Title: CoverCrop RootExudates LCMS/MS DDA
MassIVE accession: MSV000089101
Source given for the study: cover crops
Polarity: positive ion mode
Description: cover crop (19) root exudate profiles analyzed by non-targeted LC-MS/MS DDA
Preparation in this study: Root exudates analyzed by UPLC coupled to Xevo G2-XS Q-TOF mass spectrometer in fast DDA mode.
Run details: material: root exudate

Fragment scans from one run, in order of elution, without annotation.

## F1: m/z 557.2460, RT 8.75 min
105.036 (48)
135.042 (56)
189.130 (56)
209.087 (61)
210.090 (80)
252.202 (56)
262.089 (46)
284.297 (67)
325.146 (72)
372.149 (61)
387.178 (61)
390.983 (48)
411.850 (44)
444.311 (100)
454.279 (46)
470.161 (44)
518.309 (94)
540.396 (54)

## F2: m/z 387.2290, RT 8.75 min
80.950 (8)
105.077 (14)
107.091 (12)
116.051 (8)
133.106 (20)
134.060 (100)
135.117 (7)
152.069 (24)
152.077 (17)
173.147 (12)
217.991 (8)
253.208 (11)
259.978 (7)
282.083 (8)
305.890 (9)
347.162 (13)
347.176 (9)
359.216 (8)

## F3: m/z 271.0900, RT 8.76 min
91.057 (16)
105.029 (12)
105.036 (38)
109.103 (54)
121.070 (11)
147.043 (100)
148.045 (11)
173.059 (58)
173.070 (16)
174.059 (13)
192.103 (13)
211.064 (38)
225.072 (68)
226.080 (16)
239.091 (22)
240.093 (11)
254.113 (48)
255.119 (17)

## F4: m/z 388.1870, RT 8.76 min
116.053 (11)
134.057 (43)
134.066 (100)
135.063 (14)
147.118 (9)
152.080 (9)
174.063 (9)
189.081 (14)
195.121 (11)
199.110 (11)
209.092 (12)
255.096 (8)
260.157 (33)
305.887 (13)
307.150 (9)
345.244 (10)
347.258 (12)
348.289 (15)

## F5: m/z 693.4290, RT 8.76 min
133.085 (40)
180.114 (43)
285.166 (43)
305.154 (32)
308.120 (57)
357.159 (62)
374.188 (48)
386.212 (38)
401.302 (32)
413.198 (34)
469.315 (32)
564.249 (100)
590.301 (51)
635.327 (46)
647.217 (38)
647.319 (48)
665.327 (35)
675.395 (38)

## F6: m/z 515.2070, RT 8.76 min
129.070 (46)
159.119 (27)
230.898 (32)
255.119 (47)
279.135 (29)
304.809 (36)
315.163 (54)
327.243 (28)
351.134 (31)
359.105 (29)
387.124 (34)
429.774 (46)
439.035 (28)
470.318 (73)
479.292 (43)
497.409 (43)
499.275 (31)
515.207 (100)

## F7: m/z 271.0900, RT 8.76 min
95.084 (6)
105.030 (11)
105.036 (12)
109.101 (20)
109.109 (9)
117.069 (5)
117.079 (5)
119.051 (5)
145.066 (9)
147.046 (100)
147.056 (16)
148.044 (5)
149.060 (9)
173.060 (48)
174.065 (6)
211.070 (5)
225.073 (29)
254.114 (11)

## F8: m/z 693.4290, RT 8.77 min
152.071 (3)
271.197 (5)
343.136 (3)
344.130 (3)
369.175 (3)
395.136 (3)
401.199 (10)
402.313 (4)
403.124 (5)
430.883 (4)
479.236 (8)
566.960 (3)
570.943 (4)
630.308 (3)
634.992 (6)
636.347 (6)
658.384 (4)
693.436 (100)

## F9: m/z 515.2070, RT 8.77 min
98.062 (32)
135.066 (25)
190.174 (27)
211.095 (27)
217.202 (25)
252.033 (27)
273.147 (41)
290.052 (42)
335.170 (37)
398.150 (40)
401.216 (34)
410.178 (24)
429.180 (27)
457.146 (48)
475.176 (61)
475.251 (27)
475.288 (100)
484.194 (38)

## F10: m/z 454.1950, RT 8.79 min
121.073 (34)
198.045 (19)
225.880 (19)
309.187 (46)
310.192 (20)
347.147 (20)
353.166 (41)
353.179 (100)
353.199 (18)
354.168 (21)
359.305 (23)
410.193 (45)
413.174 (33)
413.197 (23)
413.239 (34)
413.274 (36)
414.198 (20)
437.340 (29)

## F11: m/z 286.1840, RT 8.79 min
69.071 (70)
93.071 (100)
142.062 (40)
147.067 (37)
149.134 (85)
157.104 (50)
160.077 (54)
161.130 (50)
162.089 (81)
163.094 (37)
189.129 (45)
200.147 (35)
213.127 (47)
244.126 (46)
245.158 (48)
254.099 (41)
256.220 (36)
259.113 (37)

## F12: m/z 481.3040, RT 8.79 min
153.098 (39)
158.104 (27)
159.095 (45)
192.110 (49)
203.085 (42)
219.056 (30)
221.066 (33)
246.126 (35)
260.136 (45)
335.283 (100)
336.203 (44)
340.142 (33)
344.182 (37)
347.183 (41)
358.089 (61)
421.219 (28)
423.318 (28)
436.231 (70)
